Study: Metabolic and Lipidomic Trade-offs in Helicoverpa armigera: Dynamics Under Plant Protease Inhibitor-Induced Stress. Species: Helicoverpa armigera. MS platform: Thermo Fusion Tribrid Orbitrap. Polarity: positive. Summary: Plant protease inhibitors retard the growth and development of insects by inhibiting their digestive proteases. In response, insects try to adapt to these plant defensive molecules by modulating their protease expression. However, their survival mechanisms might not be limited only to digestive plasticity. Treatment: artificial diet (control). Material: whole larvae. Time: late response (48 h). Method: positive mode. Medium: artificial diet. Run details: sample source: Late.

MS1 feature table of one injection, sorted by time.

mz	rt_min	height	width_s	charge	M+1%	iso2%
673.574	13.43	3.9e5	11	1	43	-
839.674	13.43	2.8e5	22	1	58	-
918.775	13.43	2.1e5	11	-	-	-
670.598	13.43	1.7e5	15	-	-	-
1058.688	13.43	1.6e5	9	-	-	-
919.508	13.43	1.1e5	11	-	-	-
445.367	13.43	8.0e4	17	-	-	-
802.669	13.46	5.5e5	11	-	-	-
902.745	13.46	4.6e5	15	-	-	-
920.791	13.46	4.4e5	13	1	55	-
894.775	13.46	3.5e5	15	1	58	24
722.630	13.46	3.3e5	11	1	54	-
702.639	13.46	2.5e5	11	1	55	-
829.678	13.46	2.2e5	19	1	50	23
899.730	13.46	2.1e5	13	-	-	-
944.701	13.46	1.9e5	9	-	-	-
701.570	13.46	1.5e5	9	1	56	-
944.790	13.46	1.3e5	9	-	-	-
720.686	13.46	1.0e5	13	-	-	-
907.702	13.46	9.1e4	15	-	-	-
908.705	13.46	8.5e4	9	-	-	-
773.505	13.46	8.1e4	9	-	-	-
775.669	13.49	9.0e5	17	1	46	-
933.694	13.49	3.9e5	11	1	61	-
925.746	13.49	2.9e5	11	1	67	-
884.784	13.49	2.6e5	13	-	-	-
638.645	13.49	1.1e5	11	-	-	-
907.679	13.49	1.1e5	15	1	70	-
883.724	13.49	1.0e5	15	-	-	-
712.630	13.49	9.8e4	11	-	-	-
881.664	13.49	8.4e4	15	-	-	-
293.247	13.49	7.2e4	9	-	-	-
818.683	13.49	7.0e4	13	-	-	-
764.655	13.52	8.8e5	11	1	49	13
694.635	13.52	8.0e5	11	1	51	-
533.340	13.52	1.5e5	49	-	-	-
970.716	13.52	6.8e4	9	-	-	-
721.577	13.55	3.6e5	9	1	46	-
689.569	13.55	3.3e5	13	1	58	-
727.624	13.55	2.8e5	9	1	45	-
